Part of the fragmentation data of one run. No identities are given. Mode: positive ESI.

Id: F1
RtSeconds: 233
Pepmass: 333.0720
mz: [105.0367, 106.0426, 109.1056, 125.0638, 125.0984, 137.1001, 149.0639, 150.0669, 181.0564, 215.0263, 255.1193, 331.2192, 333.0729]
intensity: [23, 2, 3, 3, 2, 2, 100, 10, 4, 2, 3, 4, 2]

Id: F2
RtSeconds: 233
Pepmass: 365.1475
mz: [99.0484, 105.0344, 119.0897, 123.0861, 123.1209, 135.0826, 139.0800, 167.0732, 189.1157, 193.1277, 221.1195, 223.0998, 233.1227, 251.1314, 251.1840, 252.1382, 293.1454, 309.1803, 347.1909, 349.2085, 363.1888, 365.1496]
intensity: [18, 12, 21, 12, 11, 15, 15, 28, 11, 11, 16, 11, 21, 100, 11, 15, 20, 16, 16, 58, 42, 91]

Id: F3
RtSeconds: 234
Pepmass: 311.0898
mz: [92.0523, 93.0582, 108.0478, 109.0503, 110.0631, 125.0624, 127.0537, 141.0574, 149.0636, 154.0657, 155.0735, 156.0161, 156.0814, 157.0192, 157.0841, 173.0633, 218.0293, 230.0864, 245.1099, 311.0905]
intensity: [24, 2, 40, 2, 4, 3, 4, 4, 4, 11, 7, 37, 100, 2, 6, 8, 8, 4, 10, 16]

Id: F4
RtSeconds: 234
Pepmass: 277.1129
mz: [95.0891, 97.0679, 105.0358, 105.0717, 109.0692, 121.1057, 131.0901, 133.0950, 149.0650, 149.1002, 159.0890, 160.1161, 162.0920, 163.1162, 177.1191, 197.0165, 211.0830, 215.0303, 229.0496, 232.1740, 277.1131]
intensity: [4, 5, 6, 5, 4, 8, 5, 6, 4, 9, 4, 11, 4, 4, 9, 4, 4, 5, 4, 4, 100]

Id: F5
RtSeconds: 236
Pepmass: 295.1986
mz: [79.0578, 93.0736, 95.0881, 107.0516, 107.0903, 109.0679, 109.1050, 121.1062, 123.0834, 125.0640, 131.0882, 133.1033, 145.1066, 149.0982, 153.0961, 157.1074, 163.1165, 179.0044, 197.0191, 215.0292, 293.1447, 293.1812]
intensity: [24, 25, 23, 39, 29, 52, 23, 26, 21, 34, 21, 39, 24, 57, 21, 32, 24, 28, 37, 100, 27, 28]

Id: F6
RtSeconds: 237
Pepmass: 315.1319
mz: [105.0364, 106.0392, 107.0518, 149.0639, 149.1006, 150.0672, 163.1174]
intensity: [34, 4, 10, 100, 2, 9, 3]

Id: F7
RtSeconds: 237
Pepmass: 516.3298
mz: [89.0613, 109.0664, 123.0838, 124.0852, 127.0442, 133.0562, 133.0894, 135.0848, 155.1090, 163.1156, 177.1152, 181.0503, 183.1128, 233.0851, 261.1255, 265.1451, 291.1618, 303.1301, 305.1445, 306.1484, 307.1576, 513.2632]
intensity: [24, 4, 4, 7, 4, 4, 22, 5, 5, 5, 9, 7, 5, 10, 4, 3, 5, 5, 100, 17, 8, 4]

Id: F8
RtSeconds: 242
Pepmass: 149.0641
mz: [77.0417, 91.0586, 95.0519, 103.0567, 105.0386, 106.0423, 149.0635]
intensity: [28, 4, 41, 3, 100, 5, 19]

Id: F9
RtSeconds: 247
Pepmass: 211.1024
mz: [77.0416, 95.0518, 105.0368, 106.0392, 149.0643, 150.0676]
intensity: [8, 12, 100, 9, 53, 5]

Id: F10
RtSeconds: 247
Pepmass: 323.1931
mz: [85.0686, 95.0531, 105.0730, 107.0535, 107.0887, 109.0676, 119.0888, 121.1059, 123.0483, 123.0820, 133.1040, 135.0818, 137.1009, 139.0783, 149.1031, 159.1171, 165.0967, 197.0173, 249.1537, 305.1844, 321.1784, 323.1923]
intensity: [6, 5, 8, 5, 9, 6, 8, 9, 5, 8, 7, 7, 6, 6, 7, 6, 6, 5, 15, 6, 13, 100]

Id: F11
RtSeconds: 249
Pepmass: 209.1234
mz: [67.0564, 77.0409, 79.0580, 81.0723, 91.0574, 93.0729, 95.0521, 95.0885, 99.0461, 105.0370, 105.0740, 106.0407, 107.0528, 107.0884, 117.0735, 119.0865, 121.0706, 123.0861, 133.1054, 145.1073, 149.0637, 163.1168]
intensity: [6, 9, 9, 7, 12, 11, 16, 13, 4, 100, 7, 5, 4, 8, 7, 4, 6, 4, 4, 4, 46, 4]

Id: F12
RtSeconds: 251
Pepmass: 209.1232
mz: [77.0416, 79.0575, 81.0742, 84.9626, 91.0542, 93.0731, 95.0513, 95.0851, 105.0372, 105.0724, 106.0387, 121.0690, 133.1067, 137.0627, 139.1133, 149.0645, 150.0648, 151.1187]
intensity: [7, 4, 4, 2, 3, 4, 15, 4, 100, 4, 5, 2, 3, 3, 3, 47, 3, 2]

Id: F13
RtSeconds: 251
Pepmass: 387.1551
mz: [123.0831, 125.0981, 137.0647, 137.1012, 141.0944, 153.0950, 159.1212, 167.0773, 181.0547, 185.0879, 191.0748, 203.0716, 205.0750, 227.1361, 245.1442, 249.1014, 277.0971, 279.1090, 305.0889, 306.0967, 337.1216, 385.2342]
intensity: [55, 90, 49, 41, 46, 46, 43, 100, 60, 48, 53, 48, 54, 80, 69, 65, 83, 45, 75, 51, 77, 53]

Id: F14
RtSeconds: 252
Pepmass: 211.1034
mz: [77.0413, 95.0521, 105.0367, 106.0406, 149.0652, 150.0680, 175.0681, 203.1038]
intensity: [6, 10, 100, 6, 37, 3, 2, 3]

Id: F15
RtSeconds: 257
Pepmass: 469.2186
mz: [109.1044, 123.0495, 123.0830, 125.0987, 135.0853, 163.1172, 165.0990, 189.1212, 225.0819, 225.1176, 243.1276, 245.1430, 253.2059, 261.1203, 267.1260, 271.0935, 281.1113, 449.2508, 466.2314, 466.2631, 467.2768, 469.2202]
intensity: [6, 6, 12, 8, 5, 5, 6, 5, 15, 5, 6, 7, 5, 9, 7, 6, 6, 7, 10, 12, 46, 100]

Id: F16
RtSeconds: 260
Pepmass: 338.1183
mz: [93.0721, 95.0525, 107.0895, 109.0676, 109.1039, 121.0715, 123.0850, 133.1066, 139.0750, 147.0854, 149.0622, 149.1009, 153.0949, 195.1078, 197.0166, 215.0257, 235.0921, 243.1004, 285.0719, 335.1931, 336.1967, 338.1148]
intensity: [2, 6, 3, 6, 5, 3, 3, 4, 2, 3, 3, 5, 2, 3, 2, 4, 3, 3, 4, 45, 100, 7]

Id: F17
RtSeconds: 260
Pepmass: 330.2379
mz: [95.0891, 97.0686, 105.0371, 121.0691, 121.1053, 123.0834, 125.0636, 127.1152, 135.1213, 145.1082, 149.0644, 149.1008, 150.0681, 155.1110, 163.1178, 181.1282, 183.1431, 191.1127, 209.1235, 210.1270, 277.1883, 295.1987]
intensity: [3, 5, 21, 4, 7, 5, 28, 13, 4, 3, 100, 4, 8, 7, 11, 11, 3, 12, 66, 7, 4, 6]

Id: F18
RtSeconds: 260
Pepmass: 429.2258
mz: [95.0875, 99.0481, 123.0846, 125.0989, 131.0915, 133.1052, 137.1015, 139.0793, 151.1179, 153.0956, 159.0844, 167.0762, 171.1088, 183.0666, 189.1205, 209.1267, 217.1120, 225.1132, 227.1363, 245.1435, 267.1360, 427.2076]
intensity: [10, 6, 11, 18, 7, 7, 6, 14, 9, 7, 6, 10, 11, 10, 9, 12, 6, 7, 6, 7, 6, 100]

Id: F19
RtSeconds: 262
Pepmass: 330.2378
mz: [95.0895, 97.0690, 105.0370, 121.1042, 125.0640, 125.0993, 127.1162, 135.1200, 145.1037, 149.0647, 149.1019, 150.0679, 155.1110, 161.1004, 163.1180, 181.1265, 191.1141, 209.1242, 210.1251, 259.0935, 277.1061, 295.2036]
intensity: [3, 3, 22, 3, 13, 2, 5, 2, 4, 100, 4, 4, 3, 3, 5, 5, 4, 29, 3, 3, 3, 3]

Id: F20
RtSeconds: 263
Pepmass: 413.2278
mz: [95.0517, 95.0885, 105.0729, 107.0894, 125.0646, 125.1008, 131.0890, 135.0846, 137.0629, 137.1013, 143.1109, 147.1195, 149.1005, 197.0823, 203.1343, 245.0809, 291.1255, 351.1540, 411.1722, 411.2156, 411.2502, 413.2270]
intensity: [9, 9, 9, 16, 13, 13, 10, 9, 9, 12, 9, 9, 18, 10, 11, 9, 13, 9, 10, 13, 10, 100]

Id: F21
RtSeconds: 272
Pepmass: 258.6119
mz: [77.0421, 95.0527, 105.0374, 106.0399, 112.9949, 115.0111, 151.0339, 160.9968, 163.0804, 164.0843, 179.0076, 193.0237, 197.0189, 198.0238, 209.0786, 211.0330, 215.0302, 216.0336, 229.0463, 233.0414]
intensity: [3, 6, 100, 10, 3, 2, 3, 12, 29, 5, 25, 3, 47, 5, 3, 5, 69, 5, 4, 4]

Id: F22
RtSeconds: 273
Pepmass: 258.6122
mz: [77.0413, 95.0531, 105.0372, 106.0404, 131.0069, 133.0217, 151.0337, 160.9968, 163.0808, 164.0838, 179.0079, 180.0126, 191.0654, 193.0237, 197.0187, 198.0211, 209.0764, 211.0356, 215.0301, 216.0333, 229.0462, 233.0420]
intensity: [4, 5, 100, 9, 3, 4, 3, 10, 33, 4, 24, 3, 3, 2, 44, 3, 3, 4, 66, 5, 4, 4]

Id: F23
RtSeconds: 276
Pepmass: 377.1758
mz: [105.0378, 145.0751, 154.0810, 160.9969, 179.0082, 191.0650, 197.0189, 197.0900, 198.0238, 206.0956, 209.0752, 215.0298, 216.0352, 233.0424, 255.0652, 258.1104, 259.1136, 277.0859, 295.0961, 296.0983, 313.1065, 314.1113]
intensity: [22, 9, 3, 9, 20, 11, 41, 23, 4, 10, 10, 64, 6, 5, 5, 100, 5, 9, 51, 9, 25, 5]

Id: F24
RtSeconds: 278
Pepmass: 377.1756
mz: [105.0373, 145.0758, 160.9975, 163.0812, 173.0542, 179.0084, 191.0663, 197.0193, 197.0907, 206.0951, 209.0763, 215.0300, 216.0345, 233.0421, 255.0612, 258.1111, 259.1148, 277.0851, 295.0960, 296.0997, 313.1059, 314.1115]
intensity: [22, 12, 10, 6, 4, 22, 10, 41, 21, 12, 12, 65, 6, 5, 4, 100, 5, 9, 46, 8, 29, 5]

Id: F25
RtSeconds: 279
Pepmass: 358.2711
mz: [67.0584, 81.0730, 83.0896, 85.0328, 95.0892, 96.0925, 97.1045, 105.0370, 109.1053, 119.0902, 123.0836, 125.0983, 133.1049, 137.1372, 138.1409, 144.1063, 155.1484, 156.1525, 163.0813, 215.0319, 299.1954, 358.2711]
intensity: [5, 54, 3, 13, 100, 7, 4, 22, 5, 4, 3, 4, 4, 94, 8, 24, 55, 5, 31, 4, 6, 79]

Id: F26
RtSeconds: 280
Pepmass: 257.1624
mz: [79.0560, 85.0308, 91.0577, 95.0527, 105.0372, 105.0743, 106.0390, 119.0881, 131.0064, 133.0674, 135.0845, 144.1085, 145.1035, 160.9975, 162.1175, 163.0815, 164.0843, 165.0960, 179.0079, 197.0189, 209.0769, 215.0306]
intensity: [3, 10, 7, 6, 100, 6, 12, 6, 3, 4, 4, 5, 3, 7, 11, 53, 11, 3, 9, 14, 3, 24]

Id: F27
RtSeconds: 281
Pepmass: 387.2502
mz: [79.0572, 81.0737, 83.0888, 97.1049, 107.0885, 109.1048, 125.1003, 135.0844, 143.1118, 149.1373, 153.0958, 171.1062, 189.1190, 222.1114, 227.0632, 227.1356, 245.0782, 263.0890, 301.1067, 369.2111, 369.2373, 387.2502]
intensity: [15, 14, 36, 57, 36, 15, 100, 13, 13, 14, 21, 34, 43, 13, 17, 16, 64, 73, 21, 15, 14, 40]

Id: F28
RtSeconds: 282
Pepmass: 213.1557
mz: [67.0577, 77.0424, 79.0576, 81.0735, 83.0524, 91.0565, 93.0739, 95.0529, 95.0892, 105.0377, 105.0725, 106.0412, 107.0887, 117.0723, 121.1062, 129.0737, 131.0900, 133.1060, 135.1225, 149.0653, 150.0672, 159.1208]
intensity: [4, 11, 20, 36, 6, 13, 22, 15, 10, 100, 10, 11, 14, 5, 6, 5, 8, 10, 6, 46, 9, 6]

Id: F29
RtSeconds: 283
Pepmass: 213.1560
mz: [77.0419, 79.0579, 81.0737, 91.0573, 93.0726, 95.0519, 95.0893, 97.0694, 105.0371, 105.0740, 106.0408, 107.0537, 131.0901, 149.0656, 150.0703, 155.0415, 157.0193]
intensity: [8, 7, 6, 5, 7, 10, 4, 4, 100, 5, 11, 3, 4, 35, 5, 3, 3]

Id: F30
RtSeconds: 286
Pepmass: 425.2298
mz: [97.1038, 99.0485, 105.0376, 107.0911, 109.1052, 111.0860, 125.1008, 133.1073, 149.0654, 149.1029, 151.1223, 152.9996, 153.0959, 180.9957, 209.1226, 215.0284, 227.1340, 267.1289, 422.2326, 422.2703, 423.2516, 425.2309]
intensity: [5, 7, 8, 6, 5, 7, 5, 5, 7, 7, 4, 7, 7, 11, 5, 4, 8, 6, 5, 6, 31, 100]

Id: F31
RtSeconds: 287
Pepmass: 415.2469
mz: [83.0893, 97.0669, 97.1046, 101.0992, 105.0368, 107.0893, 125.1006, 126.1029, 133.1068, 135.0841, 136.0885, 137.1002, 143.1099, 149.0649, 153.0968, 171.1083, 175.1174, 189.1188, 190.1242, 227.1359, 228.1416, 415.2464]
intensity: [16, 5, 52, 5, 9, 28, 100, 12, 6, 10, 5, 6, 11, 42, 13, 34, 7, 53, 5, 42, 6, 41]

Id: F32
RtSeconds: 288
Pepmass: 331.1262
mz: [81.0728, 93.0739, 95.0893, 97.0685, 97.1048, 105.0376, 105.0730, 106.0397, 107.0890, 123.0848, 125.0651, 125.1011, 141.0972, 149.0650, 150.0683, 151.0793, 189.1190, 215.0297, 245.0774, 263.0929, 291.1160, 331.1269]
intensity: [4, 3, 9, 13, 3, 30, 3, 3, 3, 11, 3, 3, 10, 100, 10, 3, 3, 3, 3, 4, 3, 12]

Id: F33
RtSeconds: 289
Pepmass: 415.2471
mz: [79.0574, 81.0733, 83.0888, 93.0720, 97.1048, 98.1092, 107.0893, 121.1055, 125.1005, 126.1029, 135.0856, 143.1111, 149.0641, 153.0966, 171.1077, 189.1189, 190.1241, 227.1354, 228.1401, 291.1211, 397.2354, 415.2472]
intensity: [6, 6, 24, 3, 65, 5, 24, 3, 100, 8, 14, 7, 3, 10, 24, 47, 5, 34, 6, 4, 5, 31]

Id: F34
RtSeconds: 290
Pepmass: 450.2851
mz: [83.0891, 97.1042, 125.0995, 143.1124, 149.0623, 171.1067, 189.1188, 211.1036, 227.1363, 228.1370, 233.0850, 245.1465, 246.1505, 249.1165, 333.1848, 397.2364, 398.2392, 415.2473, 416.2495, 447.2184, 447.2498, 448.2495]
intensity: [7, 29, 49, 7, 7, 30, 65, 8, 68, 16, 14, 100, 20, 8, 9, 13, 7, 27, 7, 12, 24, 8]

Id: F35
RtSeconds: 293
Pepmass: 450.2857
mz: [97.1053, 107.0892, 125.1004, 135.0864, 143.1121, 153.0970, 171.1070, 189.1184, 190.1216, 227.1358, 228.1369, 245.0801, 245.1466, 246.1508, 263.0893, 301.1019, 319.1231, 397.2370, 415.2469, 416.2499, 447.2478, 447.2877]
intensity: [20, 5, 41, 4, 6, 9, 18, 44, 4, 100, 13, 8, 57, 8, 6, 5, 3, 21, 33, 6, 4, 4]

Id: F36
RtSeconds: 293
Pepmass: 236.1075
mz: [95.0530, 97.1033, 105.0373, 107.0911, 137.0313, 149.0193, 153.0270, 163.0813, 165.0282, 171.0375, 175.0318, 183.0393, 189.0496, 193.0475, 199.0703, 201.0484, 207.0612, 209.0562, 217.0834, 227.0673, 228.0707, 231.0595]
intensity: [10, 11, 100, 11, 11, 10, 16, 27, 11, 28, 16, 10, 76, 10, 10, 16, 24, 31, 11, 93, 14, 11]

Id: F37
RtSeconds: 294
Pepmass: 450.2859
mz: [83.0900, 97.1043, 107.0894, 125.0998, 135.0853, 145.1074, 153.0949, 171.1071, 172.1095, 189.1181, 190.1195, 227.1345, 228.1396, 245.1466, 246.1507, 249.1186, 263.0901, 397.2348, 415.2456, 447.2528, 448.2527, 448.2908]
intensity: [5, 12, 9, 48, 8, 6, 5, 24, 6, 39, 5, 100, 15, 57, 8, 5, 8, 17, 27, 10, 6, 5]

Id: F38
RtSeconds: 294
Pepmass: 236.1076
mz: [95.0522, 105.0376, 106.0398, 149.0174, 153.0263, 163.0334, 163.0818, 171.0385, 183.0404, 189.0497, 191.0432, 197.0546, 201.0514, 207.0598, 209.0558, 217.0835, 219.0555, 227.0672]
intensity: [5, 100, 8, 14, 13, 6, 25, 13, 5, 18, 7, 11, 10, 5, 18, 8, 5, 27]

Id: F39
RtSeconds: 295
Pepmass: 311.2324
mz: [91.0582, 93.0735, 95.0523, 95.0879, 97.0671, 105.0381, 107.0895, 109.1053, 119.0896, 123.0844, 125.1002, 131.0904, 133.1061, 135.0837, 137.1018, 145.1063, 147.1230, 149.0650, 149.1022, 163.1187, 293.2173, 309.2131]
intensity: [12, 21, 13, 12, 12, 71, 25, 17, 20, 12, 13, 17, 15, 13, 12, 19, 15, 100, 15, 21, 21, 17]

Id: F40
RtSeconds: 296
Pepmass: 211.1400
mz: [79.0564, 81.0362, 81.0749, 83.0537, 91.0567, 93.0725, 95.0530, 95.0880, 105.0376, 105.0740, 106.0406, 133.1024, 149.0640, 150.0642, 159.0416, 175.0330]
intensity: [7, 4, 4, 5, 4, 6, 16, 4, 100, 7, 5, 4, 53, 4, 3, 3]

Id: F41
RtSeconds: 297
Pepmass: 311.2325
mz: [81.0737, 93.0752, 95.0526, 95.0892, 105.0366, 105.0723, 107.0895, 109.0686, 109.1050, 121.1044, 123.0849, 125.0639, 133.1062, 139.1170, 145.1082, 149.0648, 151.1180, 163.1180, 165.0972, 193.1292, 209.1255, 293.2214]
intensity: [11, 13, 9, 16, 47, 12, 11, 13, 22, 13, 10, 18, 17, 17, 9, 100, 18, 9, 15, 9, 15, 10]

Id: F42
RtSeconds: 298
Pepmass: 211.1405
mz: [77.0426, 81.0393, 81.0700, 83.0495, 91.0592, 95.0521, 95.0902, 105.0373, 105.0743, 106.0423, 109.0693, 129.0738, 149.0653, 193.0472]
intensity: [7, 6, 4, 4, 6, 16, 5, 100, 5, 9, 3, 3, 51, 5]

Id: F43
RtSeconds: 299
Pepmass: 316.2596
mz: [81.0729, 83.0891, 85.0320, 86.0349, 95.0896, 105.0372, 111.0835, 125.1001, 144.1074, 149.0649, 150.0679, 155.1478, 157.0918, 257.1840, 258.1871, 316.2598]
intensity: [2, 3, 73, 3, 2, 35, 2, 2, 10, 100, 10, 6, 2, 7, 2, 19]

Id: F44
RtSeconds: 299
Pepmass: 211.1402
mz: [77.0414, 79.0588, 81.0374, 81.0739, 83.0533, 91.0585, 93.0749, 95.0521, 105.0374, 106.0398, 107.0895, 119.0898, 129.0748, 131.0903, 147.1231, 149.0648, 149.1030, 150.0682, 151.1165, 193.1260]
intensity: [10, 7, 9, 7, 5, 5, 4, 18, 100, 3, 3, 6, 4, 3, 4, 44, 3, 6, 2, 3]

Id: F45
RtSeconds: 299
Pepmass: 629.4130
mz: [125.1034, 141.0241, 227.1407, 227.1892, 253.2049, 255.2204, 317.1838, 337.1136, 345.1558, 363.3180, 364.3175, 373.1631, 381.3292, 382.3344, 383.3316, 399.3413, 400.3437, 417.3520, 557.3678, 575.3781, 576.3815, 627.3539]
intensity: [5, 16, 5, 7, 5, 7, 5, 6, 21, 17, 6, 8, 100, 28, 5, 32, 14, 10, 9, 9, 5, 14]

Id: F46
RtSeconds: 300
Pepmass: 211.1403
mz: [77.0426, 79.0586, 81.0354, 81.0729, 83.0527, 91.0577, 95.0534, 95.0908, 105.0377, 105.0722, 106.0399, 107.0536, 107.0890, 117.0709, 119.0902, 121.0683, 129.0770, 141.0284, 149.0647, 150.0697, 203.0737]
intensity: [5, 7, 3, 3, 5, 6, 18, 3, 100, 6, 7, 5, 5, 3, 3, 3, 3, 3, 43, 3, 2]

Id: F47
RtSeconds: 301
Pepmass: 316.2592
mz: [85.0320, 105.0375, 106.0413, 142.1275, 144.1063, 149.0649, 150.0684, 314.2428, 316.2616]
intensity: [11, 35, 4, 2, 3, 100, 10, 3, 3]

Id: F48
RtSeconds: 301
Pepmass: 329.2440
mz: [81.0734, 83.0540, 91.0589, 93.0726, 95.0896, 97.0685, 105.0372, 109.1059, 119.0895, 121.1034, 123.0850, 131.0892, 133.1059, 135.0867, 139.1169, 149.0650, 149.1014, 155.1117, 157.1280, 173.1223, 211.1379, 293.2212]
intensity: [9, 7, 7, 9, 8, 7, 32, 11, 8, 8, 7, 9, 10, 7, 23, 100, 7, 8, 29, 9, 9, 20]

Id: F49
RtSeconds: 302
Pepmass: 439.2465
mz: [95.0881, 99.0493, 109.1069, 111.0836, 133.1073, 135.0866, 139.1167, 143.0874, 145.1055, 147.1182, 149.1003, 155.1130, 193.1230, 195.1203, 197.1611, 227.1371, 233.0880, 436.2385, 436.2920, 437.2380, 437.2715, 439.2460]
intensity: [4, 4, 4, 5, 4, 5, 5, 6, 4, 4, 9, 4, 4, 4, 4, 4, 7, 4, 11, 9, 11, 100]

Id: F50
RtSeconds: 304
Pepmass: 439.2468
mz: [107.0877, 109.1035, 111.0849, 119.0902, 133.1058, 145.1083, 149.0657, 149.1012, 151.0778, 163.1181, 167.1138, 193.1275, 195.1074, 197.1597, 209.1248, 217.1520, 227.1385, 249.1525, 436.2871, 437.2255, 437.2705, 439.2471]
intensity: [8, 8, 10, 8, 11, 12, 13, 8, 7, 20, 7, 8, 8, 12, 7, 9, 13, 19, 46, 14, 40, 100]

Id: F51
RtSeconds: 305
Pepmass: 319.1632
mz: [105.0373, 145.1094, 149.0634, 150.0675, 151.0679, 197.1209, 213.0524, 215.0278, 245.0816, 247.0924, 302.1874, 317.1429, 319.1625]
intensity: [14, 8, 15, 9, 9, 22, 6, 5, 7, 7, 6, 6, 100]

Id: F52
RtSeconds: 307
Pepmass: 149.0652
mz: [77.0423, 95.0522, 105.0389, 106.0482, 149.0643]
intensity: [24, 38, 100, 4, 19]

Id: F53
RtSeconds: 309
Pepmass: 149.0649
mz: [77.0414, 95.0521, 105.0389, 106.0440, 149.0652]
intensity: [23, 26, 100, 8, 15]

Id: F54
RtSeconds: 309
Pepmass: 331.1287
mz: [85.0324, 105.0373, 106.0384, 109.0689, 121.0326, 122.0356, 149.0650, 150.0672, 165.0605, 166.0639]
intensity: [2, 36, 2, 2, 68, 4, 100, 13, 63, 8]

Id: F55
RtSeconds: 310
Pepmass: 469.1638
mz: [95.0904, 99.0494, 121.1040, 125.0998, 137.0661, 145.1060, 149.0650, 149.1010, 151.1168, 153.0962, 155.1126, 209.1245, 215.0297, 233.0875, 247.0981, 261.1192, 277.0785, 381.1078, 387.2193, 466.2637, 467.2758, 469.1641]
intensity: [2, 2, 2, 2, 2, 2, 2, 2, 2, 2, 2, 2, 2, 7, 2, 12, 2, 2, 2, 2, 8, 100]

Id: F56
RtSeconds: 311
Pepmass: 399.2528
mz: [97.1050, 105.0369, 105.0745, 107.0904, 109.1053, 123.0854, 125.1005, 131.0910, 139.0794, 143.1117, 149.0642, 153.0982, 159.1214, 163.0811, 189.1214, 205.1314, 209.1229, 215.0313, 227.1383, 245.0778, 247.0938, 285.0802]
intensity: [43, 54, 43, 34, 100, 33, 99, 45, 33, 41, 65, 33, 54, 30, 67, 30, 63, 63, 57, 30, 36, 53]

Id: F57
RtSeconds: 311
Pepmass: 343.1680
mz: [81.0722, 93.0734, 95.0872, 105.0374, 106.0407, 119.0919, 125.1023, 133.1069, 149.1016, 155.1130, 159.1240, 163.0810, 163.1160, 164.0844, 165.0945, 183.1794, 229.0793, 240.2404, 241.2458, 245.0791, 247.0977, 263.0946]
intensity: [4, 3, 3, 81, 5, 4, 3, 3, 5, 3, 4, 84, 3, 11, 4, 9, 4, 100, 13, 3, 5, 3]

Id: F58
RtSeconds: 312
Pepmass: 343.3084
mz: [93.0744, 95.0521, 95.0898, 97.0700, 105.0371, 105.0742, 107.0873, 109.1048, 119.0905, 125.1014, 127.1150, 135.0515, 137.0986, 149.0655, 163.0816, 164.0845, 165.1346, 183.1822, 209.0670, 240.2416, 241.2433, 245.0790]
intensity: [4, 5, 9, 5, 83, 5, 6, 5, 4, 4, 4, 4, 4, 8, 87, 7, 4, 6, 4, 100, 15, 5]

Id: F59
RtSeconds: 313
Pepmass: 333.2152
mz: [105.0377, 121.0317, 149.0651, 150.0674, 165.0604, 166.0636, 247.0965, 333.2160]
intensity: [31, 9, 100, 13, 16, 2, 2, 5]

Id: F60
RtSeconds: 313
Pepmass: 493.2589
mz: [83.0899, 125.1005, 149.0640, 153.0960, 163.1187, 167.0746, 171.1048, 181.1246, 189.1183, 211.1010, 215.0285, 227.1358, 245.1463, 249.1182, 250.1227, 261.1199, 267.1280, 283.2539, 305.1469, 306.1511, 491.2815, 493.2589]
intensity: [2, 6, 2, 3, 3, 3, 3, 2, 3, 4, 2, 6, 7, 51, 7, 2, 3, 2, 21, 5, 8, 100]

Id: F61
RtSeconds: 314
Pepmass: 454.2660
mz: [81.0737, 95.0543, 97.1031, 107.0896, 123.0846, 125.1009, 135.1217, 145.1056, 149.0649, 163.1177, 171.1071, 189.1173, 209.1224, 211.1001, 227.1360, 245.0777, 245.1472, 265.1517, 267.1310, 451.2823, 452.2829, 454.2663]
intensity: [32, 14, 13, 18, 12, 21, 19, 21, 16, 30, 13, 26, 71, 22, 36, 14, 22, 55, 33, 54, 25, 100]

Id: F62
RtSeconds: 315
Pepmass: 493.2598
mz: [93.0753, 97.0681, 107.0891, 125.1004, 133.1051, 135.1223, 139.0781, 147.1216, 149.1024, 157.1049, 167.0786, 189.1188, 219.1455, 227.1350, 245.1441, 249.1187, 261.1176, 263.0894, 291.1676, 305.1481, 491.2806, 493.2591]
intensity: [6, 5, 7, 16, 5, 5, 8, 6, 7, 5, 5, 6, 6, 9, 6, 44, 6, 5, 5, 25, 29, 100]

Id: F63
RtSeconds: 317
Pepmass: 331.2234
mz: [81.0731, 83.0890, 93.0736, 95.0884, 97.1047, 105.0374, 107.0895, 109.1071, 121.0327, 121.1058, 125.1009, 126.1054, 135.0850, 139.1150, 143.1110, 149.0652, 150.0677, 153.0965, 165.0626, 171.1087, 189.1186, 190.1240]
intensity: [5, 12, 6, 6, 25, 28, 13, 5, 6, 5, 43, 5, 6, 4, 3, 100, 8, 15, 10, 14, 18, 4]

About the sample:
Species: Homo sapiens
Mass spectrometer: maXis
Preparation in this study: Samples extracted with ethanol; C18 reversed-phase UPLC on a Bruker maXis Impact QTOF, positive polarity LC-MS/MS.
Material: feces
Method: C18 RP-UPLC maXis Impact positive mode
Clinical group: healthy late preterm infant
